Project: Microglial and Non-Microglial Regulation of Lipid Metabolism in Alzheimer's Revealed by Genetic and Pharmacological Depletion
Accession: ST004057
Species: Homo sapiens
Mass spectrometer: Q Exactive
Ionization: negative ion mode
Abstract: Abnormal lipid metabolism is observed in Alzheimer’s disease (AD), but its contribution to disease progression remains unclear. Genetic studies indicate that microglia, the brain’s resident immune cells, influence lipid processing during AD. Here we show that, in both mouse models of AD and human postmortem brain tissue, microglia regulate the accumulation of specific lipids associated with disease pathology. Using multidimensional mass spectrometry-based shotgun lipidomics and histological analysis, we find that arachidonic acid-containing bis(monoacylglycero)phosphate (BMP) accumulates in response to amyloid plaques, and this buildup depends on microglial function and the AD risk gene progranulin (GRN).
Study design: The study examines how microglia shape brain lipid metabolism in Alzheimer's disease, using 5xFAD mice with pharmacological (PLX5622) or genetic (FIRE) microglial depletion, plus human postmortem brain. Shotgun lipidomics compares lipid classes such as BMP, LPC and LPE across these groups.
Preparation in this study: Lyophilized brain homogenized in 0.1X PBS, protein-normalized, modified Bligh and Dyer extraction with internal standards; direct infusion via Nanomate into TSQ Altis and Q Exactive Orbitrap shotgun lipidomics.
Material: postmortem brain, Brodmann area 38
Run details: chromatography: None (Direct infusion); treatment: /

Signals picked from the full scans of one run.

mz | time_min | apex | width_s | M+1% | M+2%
943.796 | 2.15 | 3.0e4 | 8 | - | -
592.306 | 2.15 | 4.1e4 | 5 | - | -
661.541 | 2.15 | 3.9e4 | 10 | - | -
576.783 | 2.15 | 3.9e4 | 8 | - | -
743.536 | 2.15 | 3.3e4 | 5 | - | -
902.595 | 2.15 | 3.3e4 | 5 | - | -
874.600 | 2.16 | 5.2e4 | 62 | - | -
734.465 | 2.16 | 5.0e4 | 5 | - | -
804.947 | 2.16 | 4.1e4 | 8 | - | -
841.925 | 2.16 | 4.1e4 | 9 | - | -
640.943 | 2.16 | 4.0e4 | 8 | - | -
796.509 | 2.16 | 3.9e4 | 8 | - | -
876.423 | 2.16 | 3.8e4 | 2 | - | -
723.450 | 2.16 | 3.7e4 | 7 | - | -
882.842 | 2.16 | 3.6e4 | 5 | - | -
630.954 | 2.16 | 3.6e4 | 4 | - | -
767.931 | 2.16 | 3.3e4 | 7 | - | -
879.598 | 2.16 | 3.3e4 | 6 | - | -
651.065 | 2.16 | 3.0e4 | 5 | - | -
859.422 | 2.16 | 2.9e4 | 6 | - | -
856.923 | 2.17 | 3.5e4 | 5 | - | -
630.372 | 2.18 | 3.2e4 | 4 | - | -
567.530 | 2.19 | 4.0e4 | 6 | - | -
702.510 | 2.19 | 3.6e4 | 19 | - | -
809.566 | 2.19 | 3.1e4 | 3 | - | -
741.376 | 2.20 | 4.5e4 | 7 | - | -
574.309 | 2.20 | 4.5e4 | 10 | - | -
846.542 | 2.21 | 4.7e4 | 13 | - | -
854.490 | 2.22 | 3.0e4 | 7 | - | -
924.919 | 2.22 | 2.7e4 | 6 | - | -
835.567 | 2.22 | 2.2e4 | 4 | - | -
862.646 | 2.24 | 3.7e4 | 6 | - | -
766.389 | 2.24 | 3.0e4 | 4 | - | -
724.941 | 2.25 | 3.9e4 | 3 | - | -
640.942 | 2.25 | 3.5e4 | 5 | - | -
802.951 | 2.25 | 3.4e4 | 8 | - | -
553.087 | 2.27 | 4.8e4 | 29 | - | -
741.935 | 2.27 | 4.4e4 | 11 | - | -
674.478 | 2.27 | 4.3e4 | 8 | - | -
581.273 | 2.27 | 4.1e4 | 4 | - | -
788.575 | 2.27 | 3.8e4 | 12 | - | -
604.358 | 2.27 | 3.8e4 | 16 | - | -
824.570 | 2.28 | 4.6e4 | 24 | - | -
776.430 | 2.28 | 4.2e4 | 11 | - | -
717.935 | 2.28 | 4.1e4 | 12 | - | -
644.834 | 2.28 | 4.1e4 | 7 | - | -
892.479 | 2.28 | 4.0e4 | 7 | - | -
586.226 | 2.28 | 3.7e4 | 9 | - | -
812.573 | 2.28 | 3.6e4 | 11 | - | -
750.931 | 2.28 | 3.4e4 | 4 | - | -
676.437 | 2.28 | 3.2e4 | 4 | - | -
693.439 | 2.29 | 4.9e4 | 9 | - | -
892.637 | 2.29 | 4.7e4 | 4 | - | -
880.506 | 2.29 | 4.6e4 | 7 | - | -
607.381 | 2.29 | 4.2e4 | 17 | - | -
835.567 | 2.29 | 3.5e4 | 6 | - | -
796.507 | 2.29 | 3.4e4 | 3 | - | -
863.611 | 2.29 | 2.8e4 | 6 | - | -
948.833 | 2.29 | 4.7e4 | 26 | - | -
660.547 | 2.29 | 4.4e4 | 10 | - | -
847.524 | 2.29 | 3.8e4 | 9 | - | -
732.475 | 2.29 | 3.3e4 | 5 | - | -
827.555 | 2.29 | 3.2e4 | 5 | - | -
978.543 | 2.29 | 2.8e4 | 7 | - | -
678.458 | 2.30 | 4.7e4 | 8 | - | -
629.541 | 2.30 | 4.3e4 | 30 | - | -
739.375 | 2.30 | 4.1e4 | 7 | - | -
567.530 | 2.30 | 3.5e4 | 8 | - | -
770.499 | 2.30 | 2.8e4 | 12 | - | -
847.638 | 2.31 | 5.2e4 | 10 | - | -
566.437 | 2.31 | 5.1e4 | 31 | - | -
593.231 | 2.31 | 4.9e4 | 26 | - | -
643.549 | 2.31 | 4.8e4 | 24 | - | -
785.509 | 2.31 | 3.3e4 | 4 | - | -
805.600 | 2.31 | 3.0e4 | 6 | - | -
590.183 | 2.32 | 4.1e4 | 10 | - | -
740.507 | 2.33 | 5.2e4 | 6 | - | -
780.524 | 2.33 | 4.5e4 | 4 | - | -
876.423 | 2.33 | 3.6e4 | 9 | - | -
841.927 | 2.33 | 3.5e4 | 5 | - | -
823.525 | 2.34 | 4.9e4 | 40 | - | -
692.461 | 2.34 | 3.7e4 | 5 | - | -
919.830 | 2.34 | 3.2e4 | 4 | - | -
915.634 | 2.35 | 4.2e4 | 8 | - | -
984.817 | 2.35 | 3.8e4 | 5 | - | -
918.654 | 2.35 | 4.8e4 | 6 | - | -
559.468 | 2.35 | 4.3e4 | 6 | - | -
646.608 | 2.35 | 4.3e4 | 5 | - | -
699.490 | 2.35 | 4.0e4 | 5 | - | -
890.924 | 2.35 | 3.6e4 | 7 | - | -
934.934 | 2.35 | 3.4e4 | 12 | - | -
756.930 | 2.35 | 3.4e4 | 7 | - | -
874.923 | 2.36 | 4.7e4 | 5 | - | -
884.594 | 2.36 | 4.4e4 | 16 | - | -
586.859 | 2.36 | 3.8e4 | 5 | - | -
782.527 | 2.36 | 3.3e4 | 7 | - | -
710.965 | 2.38 | 5.2e4 | 7 | - | -
567.431 | 2.38 | 4.0e4 | 16 | - | -
727.368 | 2.38 | 3.6e4 | 17 | - | -
678.459 | 2.39 | 5.2e4 | 8 | - | -
841.494 | 2.39 | 4.8e4 | 28 | - | -
827.450 | 2.39 | 4.6e4 | 4 | - | -
862.646 | 2.39 | 4.1e4 | 6 | - | -
572.476 | 2.39 | 4.1e4 | 21 | - | -
744.511 | 2.39 | 4.0e4 | 11 | - | -
929.541 | 2.39 | 3.8e4 | 20 | - | -
620.860 | 2.39 | 3.7e4 | 8 | - | -
954.833 | 2.39 | 3.7e4 | 7 | - | -
590.183 | 2.39 | 3.6e4 | 9 | - | -
581.428 | 2.39 | 3.6e4 | 10 | - | -
699.974 | 2.39 | 2.8e4 | 6 | - | -
856.563 | 2.40 | 5.2e4 | 29 | - | -
948.833 | 2.40 | 5.2e4 | 5 | - | -
579.273 | 2.40 | 5.1e4 | 70 | - | -
696.474 | 2.40 | 4.9e4 | 35 | - | -
714.308 | 2.40 | 4.8e4 | 12 | - | -
759.288 | 2.40 | 4.6e4 | 8 | - | -
915.579 | 2.40 | 4.5e4 | 3 | - | -
592.562 | 2.40 | 4.4e4 | 10 | - | -
859.926 | 2.40 | 4.0e4 | 11 | - | -
586.226 | 2.40 | 4.0e4 | 5 | - | -
581.272 | 2.40 | 4.0e4 | 7 | - | -
892.479 | 2.40 | 3.8e4 | 13 | - | -
723.490 | 2.40 | 3.7e4 | 2 | - | -
592.305 | 2.40 | 3.6e4 | 5 | - | -
678.902 | 2.40 | 3.4e4 | 6 | - | -
879.599 | 2.40 | 3.1e4 | 4 | - | -
620.915 | 2.41 | 4.9e4 | 36 | - | -
766.564 | 2.41 | 3.8e4 | 23 | - | -
802.509 | 2.42 | 4.4e4 | 6 | - | -
877.619 | 2.42 | 3.7e4 | 4 | - | -
808.659 | 2.42 | 3.0e4 | 10 | - | -
843.427 | 2.42 | 3.5e4 | 6 | - | -
788.968 | 2.43 | 3.2e4 | 8 | - | -
745.496 | 2.44 | 3.7e4 | 5 | - | -
785.509 | 2.44 | 3.6e4 | 6 | - | -
616.357 | 2.45 | 3.3e4 | 5 | - | -
604.358 | 2.46 | 5.2e4 | 11 | - | -
591.224 | 2.46 | 5.2e4 | 40 | - | -
551.185 | 2.46 | 5.0e4 | 39 | - | -
791.933 | 2.46 | 4.5e4 | 7 | - | -
820.557 | 2.46 | 4.3e4 | 7 | - | -
752.553 | 2.46 | 3.5e4 | 5 | - | -
854.491 | 2.46 | 3.1e4 | 4 | - | -
691.522 | 2.46 | 3.1e4 | 3 | - | -
856.923 | 2.46 | 2.7e4 | 5 | - | -
734.465 | 2.47 | 4.7e4 | 7 | - | -
736.387 | 2.47 | 4.0e4 | 8 | - | -
690.100 | 2.47 | 3.7e4 | 4 | - | -
723.510 | 2.47 | 3.6e4 | 4 | - | -
676.437 | 2.47 | 3.6e4 | 7 | - | -
593.403 | 2.47 | 3.5e4 | 14 | - | -
664.341 | 2.47 | 3.1e4 | 3 | - | -
724.444 | 2.47 | 2.9e4 | 5 | - | -
793.551 | 2.48 | 5.2e4 | 5 | - | -
710.966 | 2.48 | 4.3e4 | 8 | - | -
566.948 | 2.48 | 3.2e4 | 4 | - | -
805.600 | 2.48 | 2.6e4 | 5 | - | -
723.257 | 2.49 | 2.8e4 | 4 | - | -
699.490 | 2.50 | 3.5e4 | 7 | - | -
732.475 | 2.51 | 3.9e4 | 6 | - | -
882.842 | 2.51 | 3.5e4 | 6 | - | -
941.913 | 2.51 | 3.4e4 | 5 | - | -
572.426 | 2.51 | 3.0e4 | 5 | - | -
889.559 | 2.52 | 4.7e4 | 4 | - | -
721.495 | 2.53 | 4.4e4 | 23 | - | -
780.524 | 2.53 | 4.4e4 | 6 | - | -
770.499 | 2.53 | 3.0e4 | 6 | - | -
792.523 | 2.53 | 2.8e4 | 3 | - | -
702.509 | 2.54 | 3.6e4 | 7 | - | -
845.558 | 2.55 | 3.4e4 | 5 | - | -
843.427 | 2.55 | 3.0e4 | 5 | - | -
846.542 | 2.56 | 5.1e4 | 20 | - | -
817.495 | 2.56 | 4.9e4 | 15 | - | -
592.562 | 2.56 | 4.4e4 | 22 | - | -
890.924 | 2.56 | 4.3e4 | 5 | - | -
756.376 | 2.56 | 4.0e4 | 17 | - | -
978.543 | 2.56 | 3.8e4 | 16 | - | -
855.494 | 2.56 | 3.8e4 | 8 | - | -
559.467 | 2.56 | 3.8e4 | 16 | - | -
572.210 | 2.56 | 3.8e4 | 6 | - | -
646.608 | 2.56 | 3.6e4 | 14 | - | -
901.536 | 2.56 | 3.6e4 | 9 | - | -
745.496 | 2.56 | 3.6e4 | 7 | - | -
902.594 | 2.56 | 3.2e4 | 3 | - | -
664.342 | 2.57 | 3.4e4 | 5 | - | -
762.996 | 2.58 | 4.9e4 | 6 | - | -
776.430 | 2.58 | 4.3e4 | 8 | - | -
788.575 | 2.58 | 4.1e4 | 20 | - | -
787.561 | 2.58 | 4.1e4 | 5 | - | -
739.375 | 2.58 | 3.6e4 | 2 | - | -
596.351 | 2.59 | 3.8e4 | 6 | - | -
674.478 | 2.62 | 4.2e4 | 4 | - | -
869.547 | 2.62 | 4.2e4 | 3 | - | -
581.366 | 2.62 | 4.2e4 | 8 | - | -
752.549 | 2.62 | 3.5e4 | 9 | - | -
728.554 | 2.63 | 5.1e4 | 7 | - | -
929.541 | 2.63 | 5.1e4 | 17 | - | -
856.563 | 2.63 | 5.0e4 | 21 | - | -
586.226 | 2.63 | 5.0e4 | 4 | - | -
592.306 | 2.63 | 4.4e4 | 5 | - | -
862.646 | 2.63 | 4.1e4 | 8 | - | -
553.086 | 2.63 | 4.1e4 | 3 | - | -
984.817 | 2.63 | 4.0e4 | 12 | - | -
820.540 | 2.63 | 4.0e4 | 7 | - | -
591.946 | 2.63 | 3.9e4 | 9 | - | -
587.366 | 2.63 | 3.4e4 | 14 | - | -
581.428 | 2.63 | 3.2e4 | 5 | - | -
692.461 | 2.63 | 2.9e4 | 12 | - | -
643.378 | 2.63 | 2.9e4 | 10 | - | -
841.926 | 2.63 | 4.0e4 | 7 | - | -
794.943 | 2.63 | 3.8e4 | 22 | - | -
591.223 | 2.64 | 5.1e4 | 5 | - | -
847.638 | 2.64 | 4.8e4 | 6 | - | -
576.783 | 2.64 | 4.7e4 | 4 | - | -
766.564 | 2.64 | 4.2e4 | 12 | - | -
623.292 | 2.64 | 3.8e4 | 5 | - | -
585.483 | 2.64 | 3.8e4 | 6 | - | -
640.942 | 2.64 | 3.8e4 | 6 | - | -
643.549 | 2.64 | 3.6e4 | 5 | - | -
727.368 | 2.64 | 3.6e4 | 6 | - | -
908.529 | 2.64 | 3.4e4 | 4 | - | -
827.512 | 2.64 | 3.3e4 | 8 | - | -
758.491 | 2.65 | 4.4e4 | 39 | - | -
670.953 | 2.65 | 3.9e4 | 5 | - | -
556.299 | 2.66 | 4.2e4 | 15 | - | -
741.935 | 2.66 | 3.0e4 | 10 | - | -
590.183 | 2.67 | 4.9e4 | 14 | - | -
678.458 | 2.67 | 4.9e4 | 5 | - | -
826.427 | 2.67 | 4.8e4 | 9 | - | -
915.634 | 2.67 | 4.8e4 | 5 | - | -
892.479 | 2.67 | 4.3e4 | 7 | - | -
652.057 | 2.67 | 4.2e4 | 23 | - | -
690.100 | 2.67 | 4.2e4 | 8 | - | -
872.530 | 2.67 | 4.2e4 | 6 | - | -
781.527 | 2.67 | 4.1e4 | 11 | - | -
804.531 | 2.67 | 3.8e4 | 4 | - | -
597.423 | 2.67 | 3.7e4 | 6 | - | -
877.619 | 2.67 | 3.1e4 | 4 | - | -
581.509 | 2.67 | 2.9e4 | 5 | - | -
812.573 | 2.70 | 4.3e4 | 7 | - | -
710.966 | 2.70 | 3.7e4 | 6 | - | -
910.931 | 2.70 | 3.4e4 | 11 | - | -
644.834 | 2.70 | 3.0e4 | 3 | - | -
847.524 | 2.70 | 4.9e4 | 7 | - | -
915.579 | 2.71 | 4.1e4 | 8 | - | -
594.957 | 2.71 | 3.7e4 | 5 | - | -
732.475 | 2.71 | 3.5e4 | 7 | - | -
745.496 | 2.71 | 2.2e4 | 3 | - | -
603.317 | 2.72 | 4.7e4 | 20 | - | -
854.490 | 2.72 | 4.6e4 | 14 | - | -
575.952 | 2.72 | 4.6e4 | 4 | - | -
780.944 | 2.72 | 4.3e4 | 4 | - | -
566.948 | 2.72 | 4.3e4 | 10 | - | -
721.495 | 2.72 | 4.1e4 | 7 | - | -
793.430 | 2.72 | 4.0e4 | 5 | - | -
759.288 | 2.72 | 4.0e4 | 16 | - | -
824.655 | 2.72 | 3.7e4 | 5 | - | -
796.509 | 2.72 | 3.6e4 | 10 | - | -
777.505 | 2.72 | 3.6e4 | 5 | - | -
978.543 | 2.72 | 3.5e4 | 10 | - | -
843.509 | 2.72 | 3.3e4 | 4 | - | -
908.529 | 2.72 | 3.0e4 | 5 | - | -
593.403 | 2.72 | 2.9e4 | 6 | - | -
702.509 | 2.72 | 2.8e4 | 5 | - | -
723.511 | 2.72 | 2.8e4 | 5 | - | -
802.509 | 2.73 | 4.3e4 | 15 | - | -
820.556 | 2.73 | 2.9e4 | 3 | - | -
667.938 | 2.75 | 3.7e4 | 4 | - | -
598.355 | 2.75 | 3.0e4 | 9 | - | -
824.931 | 2.75 | 3.0e4 | 3 | - | -
734.966 | 2.76 | 5.1e4 | 10 | - | -
882.842 | 2.76 | 5.1e4 | 14 | - | -
708.940 | 2.76 | 5.0e4 | 15 | - | -
552.268 | 2.76 | 4.8e4 | 5 | - | -
560.301 | 2.76 | 4.6e4 | 9 | - | -
696.473 | 2.76 | 3.8e4 | 5 | - | -
572.476 | 2.76 | 3.8e4 | 5 | - | -
879.599 | 2.76 | 3.1e4 | 3 | - | -
845.558 | 2.76 | 2.9e4 | 3 | - | -
589.278 | 2.76 | 5.1e4 | 19 | - | -
714.307 | 2.76 | 4.9e4 | 7 | - | -
740.507 | 2.76 | 4.8e4 | 6 | - | -
643.549 | 2.76 | 4.5e4 | 8 | - | -
791.932 | 2.76 | 4.4e4 | 4 | - | -
752.542 | 2.76 | 4.3e4 | 4 | - | -
586.226 | 2.76 | 4.0e4 | 8 | - | -
862.646 | 2.76 | 3.9e4 | 17 | - | -
586.859 | 2.76 | 3.7e4 | 6 | - | -
717.935 | 2.76 | 3.4e4 | 10 | - | -
902.595 | 2.76 | 3.4e4 | 7 | - | -
802.951 | 2.76 | 3.1e4 | 5 | - | -
786.558 | 2.78 | 5.1e4 | 4 | - | -
606.874 | 2.78 | 4.7e4 | 18 | - | -
728.553 | 2.78 | 4.3e4 | 6 | - | -
664.342 | 2.78 | 4.1e4 | 9 | - | -
674.478 | 2.78 | 3.6e4 | 6 | - | -
699.490 | 2.78 | 3.4e4 | 7 | - | -
581.428 | 2.78 | 3.3e4 | 6 | - | -
572.426 | 2.78 | 3.1e4 | 5 | - | -
723.257 | 2.78 | 3.0e4 | 5 | - | -
630.535 | 2.78 | 2.7e4 | 4 | - | -
878.489 | 2.79 | 4.5e4 | 52 | - | -
627.446 | 2.79 | 3.9e4 | 5 | - | -
701.486 | 2.79 | 3.8e4 | 4 | - | -
831.531 | 2.79 | 3.7e4 | 4 | - | -
771.528 | 2.79 | 3.6e4 | 36 | - | -
880.506 | 2.79 | 3.6e4 | 9 | - | -
826.427 | 2.79 | 3.5e4 | 6 | - | -
672.875 | 2.79 | 2.8e4 | 4 | - | -
618.875 | 2.80 | 2.9e4 | 7 | - | -
660.547 | 2.81 | 5.2e4 | 24 | - | -
983.838 | 2.81 | 4.4e4 | 9 | - | -
646.608 | 2.81 | 4.0e4 | 9 | - | -
823.575 | 2.81 | 4.0e4 | 3 | - | -
596.351 | 2.81 | 3.7e4 | 5 | - | -
919.829 | 2.81 | 3.6e4 | 9 | - | -
690.100 | 2.81 | 3.6e4 | 3 | - | -
658.944 | 2.81 | 3.5e4 | 2 | - | -
841.494 | 2.81 | 3.5e4 | 5 | - | -
566.290 | 2.81 | 3.4e4 | 9 | - | -
943.797 | 2.82 | 3.2e4 | 3 | - | -
824.655 | 2.82 | 3.1e4 | 5 | - | -
915.635 | 2.83 | 4.0e4 | 7 | - | -
957.780 | 2.83 | 3.8e4 | 4 | - | -
879.599 | 2.83 | 3.7e4 | 12 | - | -
908.529 | 2.83 | 3.4e4 | 8 | - | -
940.822 | 2.83 | 3.4e4 | 6 | - | -
792.523 | 2.83 | 2.8e4 | 5 | - | -
840.524 | 2.86 | 4.6e4 | 32 | - | -
659.379 | 2.86 | 2.6e4 | 5 | - | -
827.450 | 2.87 | 4.6e4 | 21 | - | -
793.431 | 2.87 | 3.7e4 | 5 | - | -
640.942 | 2.87 | 2.8e4 | 4 | - | -
634.942 | 2.88 | 4.1e4 | 9 | - | -
983.838 | 2.89 | 4.6e4 | 21 | - | -
586.226 | 2.89 | 4.4e4 | 10 | - | -
891.922 | 2.89 | 3.8e4 | 5 | - | -
835.567 | 2.89 | 3.6e4 | 2 | - | -
732.475 | 2.89 | 3.2e4 | 4 | - | -
658.944 | 2.90 | 3.9e4 | 7 | - | -
752.506 | 2.90 | 3.3e4 | 5 | - | -
745.551 | 2.90 | 3.4e4 | 8 | - | -
786.558 | 2.91 | 5.1e4 | 7 | - | -
851.519 | 2.91 | 4.6e4 | 13 | - | -
793.495 | 2.91 | 4.3e4 | 23 | - | -
884.594 | 2.91 | 4.0e4 | 11 | - | -
991.911 | 2.91 | 4.0e4 | 3 | - | -
919.829 | 2.91 | 2.6e4 | 4 | - | -
592.358 | 2.92 | 5.2e4 | 8 | - | -
693.439 | 2.92 | 5.0e4 | 8 | - | -
607.381 | 2.92 | 5.0e4 | 12 | - | -
978.543 | 2.92 | 5.0e4 | 14 | - | -
750.476 | 2.92 | 4.5e4 | 18 | - | -
710.966 | 2.92 | 4.5e4 | 15 | - | -
872.530 | 2.92 | 3.9e4 | 8 | - | -
845.559 | 2.92 | 3.9e4 | 3 | - | -
843.427 | 2.92 | 3.9e4 | 5 | - | -
629.541 | 2.92 | 3.8e4 | 18 | - | -
696.473 | 2.92 | 3.5e4 | 4 | - | -
721.495 | 2.92 | 3.4e4 | 5 | - | -
788.575 | 2.92 | 3.3e4 | 5 | - | -
880.506 | 2.92 | 3.3e4 | 3 | - | -
889.570 | 2.93 | 5.0e4 | 44 | - | -
823.525 | 2.93 | 4.5e4 | 36 | - | -
581.366 | 2.93 | 3.8e4 | 7 | - | -
854.490 | 2.93 | 3.2e4 | 7 | - | -
782.491 | 2.93 | 3.1e4 | 3 | - | -
941.914 | 2.94 | 3.6e4 | 12 | - | -
934.655 | 2.95 | 5.3e4 | 31 | - | -
678.459 | 2.95 | 5.2e4 | 15 | - | -
841.494 | 2.95 | 4.4e4 | 11 | - | -
690.100 | 2.95 | 4.3e4 | 14 | - | -
590.183 | 2.95 | 4.2e4 | 16 | - | -
856.923 | 2.95 | 4.2e4 | 6 | - | -
758.927 | 2.95 | 4.0e4 | 8 | - | -
954.834 | 2.95 | 3.8e4 | 6 | - | -
804.948 | 2.95 | 3.8e4 | 35 | - | -
699.490 | 2.95 | 3.8e4 | 12 | - | -
604.358 | 2.95 | 3.7e4 | 8 | - | -
771.529 | 2.95 | 3.7e4 | 8 | - | -
587.366 | 2.95 | 3.6e4 | 11 | - | -
782.527 | 2.95 | 3.4e4 | 7 | - | -
668.957 | 2.95 | 3.4e4 | 8 | - | -
860.630 | 2.96 | 4.8e4 | 7 | - | -
728.553 | 2.96 | 4.6e4 | 12 | - | -
890.924 | 2.96 | 4.1e4 | 7 | - | -
869.546 | 2.96 | 4.1e4 | 3 | - | -
812.573 | 2.96 | 4.1e4 | 12 | - | -
929.540 | 2.97 | 3.8e4 | 13 | - | -
644.834 | 2.97 | 3.6e4 | 18 | - | -
796.509 | 2.97 | 3.4e4 | 7 | - | -
646.608 | 2.97 | 4.0e4 | 5 | - | -
652.058 | 2.97 | 4.0e4 | 10 | - | -
574.310 | 2.97 | 3.8e4 | 12 | - | -
581.429 | 2.97 | 3.4e4 | 7 | - | -
847.525 | 2.98 | 4.3e4 | 13 | - | -
723.450 | 2.98 | 4.2e4 | 7 | - | -
782.491 | 2.99 | 4.5e4 | 5 | - | -
559.468 | 2.99 | 4.4e4 | 17 | - | -
